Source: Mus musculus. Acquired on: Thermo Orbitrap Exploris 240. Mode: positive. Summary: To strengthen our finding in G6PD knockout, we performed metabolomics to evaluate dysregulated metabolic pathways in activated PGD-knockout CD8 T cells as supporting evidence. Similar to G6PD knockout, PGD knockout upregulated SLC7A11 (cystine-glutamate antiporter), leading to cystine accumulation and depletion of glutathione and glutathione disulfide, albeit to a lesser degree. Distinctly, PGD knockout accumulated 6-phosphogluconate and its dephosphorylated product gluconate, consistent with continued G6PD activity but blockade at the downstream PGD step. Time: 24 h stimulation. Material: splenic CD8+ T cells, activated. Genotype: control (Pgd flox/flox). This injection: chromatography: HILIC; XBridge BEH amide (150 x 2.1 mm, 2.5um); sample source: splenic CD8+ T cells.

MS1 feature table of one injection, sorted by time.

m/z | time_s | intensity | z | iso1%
358.207 | 493 | 2.4e5 | 1 | 14
160.043 | 493 | 2.2e5 | 1 | 5
727.208 | 493 | 1.4e5 | 1 | 40
705.226 | 493 | 1.3e5 | 1 | 33
367.180 | 493 | 7.5e4 | 1 | 28
182.165 | 493 | 7.5e4 | - | -
749.190 | 493 | 6.3e4 | 1 | 35
190.107 | 493 | 4.9e4 | - | -
225.084 | 493 | 4.1e4 | - | -
245.095 | 494 | 4.2e5 | 1 | 8
309.127 | 494 | 3.6e5 | 1 | 13
314.181 | 494 | 2.9e5 | 1 | 11
391.073 | 494 | 2.6e5 | - | -
189.073 | 494 | 2.3e5 | - | -
431.057 | 494 | 7.2e4 | 1 | 18
319.223 | 494 | 7.1e4 | - | -
267.077 | 494 | 6.7e4 | - | -
244.154 | 494 | 5.2e4 | - | -
203.102 | 494 | 4.4e4 | - | -
202.078 | 495 | 6.5e5 | - | -
461.211 | 495 | 4.2e5 | 1 | 21
594.209 | 495 | 1.3e5 | 1 | 30
202.107 | 495 | 1.0e5 | - | -
297.154 | 495 | 8.7e4 | - | -
557.206 | 495 | 7.6e4 | 1 | 31
616.191 | 495 | 4.3e4 | 1 | 34
303.149 | 496 | 5.0e5 | 1 | 11
258.074 | 496 | 4.8e5 | 1 | 7
270.154 | 496 | 1.4e5 | - | -
449.337 | 496 | 6.4e4 | - | -
227.658 | 496 | 5.7e4 | - | -
376.188 | 496 | 4.1e4 | - | -
342.212 | 496 | 3.7e4 | - | -
253.128 | 497 | 2.2e5 | 1 | 9
451.047 | 497 | 3.7e4 | - | -
240.180 | 498 | 5.9e5 | 1 | 8
298.186 | 498 | 1.6e5 | 1 | 12
275.110 | 498 | 8.2e4 | - | -
424.191 | 498 | 4.6e4 | - | -
357.088 | 499 | 4.0e5 | - | -
264.081 | 499 | 7.6e4 | - | -
311.181 | 500 | 1.3e5 | 1 | 10
166.082 | 501 | 8.9e4 | - | -
335.095 | 501 | 6.0e4 | - | -
159.091 | 501 | 3.7e4 | - | -
209.101 | 503 | 7.7e4 | - | -
227.079 | 503 | 6.9e4 | - | -
243.053 | 503 | 4.4e4 | - | -
210.050 | 504 | 2.7e5 | 1 | 7
249.061 | 504 | 1.3e5 | 1 | 12
254.160 | 504 | 8.3e4 | - | -
231.084 | 504 | 6.7e4 | - | -
326.032 | 504 | 4.5e4 | - | -
287.021 | 505 | 4.6e5 | 1 | 9
267.155 | 505 | 7.1e4 | - | -
202.078 | 506 | 5.7e5 | - | -
282.027 | 506 | 2.2e5 | 1 | 11
131.049 | 506 | 1.8e5 | 1 | 8
149.060 | 506 | 1.5e5 | 1 | 7
392.079 | 506 | 9.2e4 | 1 | 16
226.024 | 506 | 3.8e4 | - | -
397.111 | 507 | 5.5e4 | 1 | 17
250.042 | 509 | 6.3e4 | 1 | 12
144.927 | 512 | 4.1e4 | - | -
140.002 | 513 | 3.8e5 | - | -
128.953 | 513 | 1.7e5 | - | -
181.028 | 513 | 1.5e5 | - | -
206.991 | 513 | 7.0e4 | - | -
158.117 | 513 | 5.5e4 | - | -
199.001 | 514 | 3.5e5 | - | -
204.995 | 514 | 1.5e5 | - | -
208.990 | 514 | 4.2e4 | - | -
253.176 | 520 | 3.2e5 | - | -
209.092 | 520 | 3.9e4 | - | -
363.126 | 521 | 5.7e4 | - | -
179.035 | 522 | 7.5e5 | - | -
709.197 | 522 | 1.2e5 | 1 | 37
358.095 | 522 | 1.0e5 | - | -
132.099 | 522 | 9.9e4 | - | -
269.966 | 522 | 4.5e4 | - | -
267.968 | 522 | 4.5e4 | - | -
192.024 | 522 | 3.6e4 | - | -
176.066 | 523 | 2.8e5 | - | -
183.149 | 523 | 4.5e4 | - | -
360.093 | 524 | 4.3e4 | - | -
216.058 | 525 | 9.0e4 | - | -
158.012 | 525 | 5.3e4 | - | -
329.142 | 527 | 1.3e5 | 1 | 13
162.009 | 527 | 8.6e4 | - | -
144.982 | 528 | 4.1e5 | 1 | 4
176.066 | 528 | 3.8e5 | 1 | 7
285.178 | 528 | 1.4e5 | 1 | 14
220.069 | 528 | 5.3e4 | - | -
170.058 | 528 | 4.7e4 | - | -
164.007 | 528 | 3.8e4 | - | -
327.090 | 529 | 8.7e4 | - | -
302.146 | 529 | 5.2e4 | - | -
305.108 | 529 | 4.5e4 | - | -
178.122 | 529 | 4.3e4 | - | -
250.038 | 530 | 1.5e5 | 1 | 7
237.048 | 530 | 4.4e4 | - | -
244.093 | 530 | 4.3e4 | - | -
235.050 | 531 | 1.0e5 | - | -
280.121 | 531 | 7.8e4 | - | -
227.659 | 531 | 5.8e4 | - | -
152.032 | 532 | 5.6e5 | - | -
133.099 | 532 | 6.0e4 | - | -
135.101 | 532 | 5.9e4 | - | -
325.114 | 533 | 4.4e4 | - | -
322.058 | 533 | 4.2e4 | - | -
490.152 | 533 | 3.8e4 | - | -
561.141 | 534 | 8.9e4 | 1 | 26
319.030 | 534 | 6.8e4 | - | -
174.014 | 535 | 5.4e5 | 1 | 5
797.245 | 535 | 4.5e5 | 1 | 34
130.050 | 535 | 3.5e5 | 1 | 4
261.144 | 535 | 2.6e5 | 1 | 12
813.219 | 535 | 2.0e5 | 1 | 34
410.117 | 535 | 1.8e5 | 1 | 15
432.099 | 535 | 1.6e5 | 1 | 16
259.092 | 535 | 1.3e5 | 1 | 12
583.123 | 535 | 1.0e5 | 1 | 23
189.988 | 535 | 9.5e4 | - | -
146.081 | 535 | 9.3e4 | - | -
539.159 | 535 | 6.3e4 | - | -
188.103 | 535 | 4.8e4 | - | -
470.055 | 535 | 3.8e4 | - | -
669.205 | 536 | 1.4e5 | 1 | 37
168.006 | 536 | 1.0e5 | - | -
297.048 | 536 | 7.2e4 | - | -
212.149 | 536 | 7.1e4 | - | -
605.106 | 536 | 5.5e4 | 1 | 24
195.126 | 536 | 4.3e4 | - | -
168.063 | 536 | 4.2e4 | - | -
454.081 | 537 | 2.0e5 | 1 | 18
257.074 | 537 | 6.4e4 | - | -
257.179 | 537 | 6.1e4 | - | -
260.075 | 537 | 4.3e4 | - | -
180.077 | 537 | 4.0e4 | - | -
174.014 | 538 | 5.5e5 | 1 | 5
245.124 | 538 | 7.1e4 | - | -
238.093 | 538 | 5.6e4 | - | -
177.112 | 538 | 5.3e4 | - | -
279.159 | 538 | 4.0e4 | - | -
122.081 | 539 | 6.8e4 | - | -
734.148 | 539 | 4.5e4 | - | -
627.087 | 540 | 8.9e4 | - | -
476.063 | 540 | 8.4e4 | 1 | 17
392.287 | 540 | 4.9e4 | - | -
325.038 | 541 | 3.0e5 | 1 | 10
341.012 | 541 | 7.2e4 | 1 | 13
267.059 | 542 | 1.1e5 | - | -
418.083 | 542 | 3.6e4 | - | -
262.038 | 544 | 4.5e4 | - | -
393.250 | 545 | 3.8e4 | - | -
158.154 | 548 | 2.7e5 | 1 | 8
283.126 | 552 | 1.5e5 | 1 | 12
449.337 | 552 | 6.6e4 | 1 | 30
239.001 | 553 | 5.6e4 | - | -
234.170 | 553 | 5.3e4 | - | -
391.284 | 554 | 1.9e5 | - | -
179.035 | 555 | 7.6e5 | - | -
422.195 | 558 | 9.2e4 | - | -
351.158 | 558 | 5.2e4 | - | -
132.104 | 559 | 4.9e5 | 1 | 7
346.092 | 559 | 6.6e4 | - | -
395.195 | 559 | 6.1e4 | - | -
195.126 | 559 | 5.7e4 | - | -
420.332 | 559 | 4.2e4 | - | -
154.084 | 560 | 2.9e5 | 1 | 7
326.109 | 560 | 1.8e5 | 1 | 12
319.116 | 560 | 8.1e4 | - | -
455.205 | 560 | 6.0e4 | 1 | 21
227.658 | 560 | 5.8e4 | - | -
382.163 | 560 | 4.4e4 | - | -
263.196 | 560 | 4.3e4 | - | -
248.043 | 561 | 4.0e5 | 1 | 8
324.110 | 561 | 3.8e5 | - | -
285.178 | 561 | 1.6e5 | 1 | 14
170.058 | 561 | 7.0e4 | - | -
305.108 | 561 | 6.8e4 | - | -
324.158 | 561 | 5.0e4 | - | -
195.966 | 561 | 4.7e4 | - | -
176.066 | 562 | 4.1e5 | - | -
327.090 | 563 | 9.2e4 | 1 | 13
175.985 | 563 | 6.4e4 | - | -
329.142 | 563 | 6.0e4 | - | -
192.102 | 563 | 4.7e4 | - | -
244.079 | 564 | 8.2e4 | - | -
294.227 | 564 | 4.4e4 | - | -
360.751 | 566 | 4.9e4 | 2 | 43
181.033 | 568 | 4.0e5 | - | -
158.154 | 568 | 2.8e5 | 1 | 13
267.968 | 568 | 5.7e4 | - | -
269.966 | 568 | 5.2e4 | - | -
158.154 | 570 | 4.9e5 | 1 | 8
284.207 | 570 | 3.6e5 | 1 | 11
194.022 | 570 | 2.3e5 | - | -
185.165 | 570 | 1.3e5 | - | -
328.233 | 570 | 1.0e5 | 1 | 15
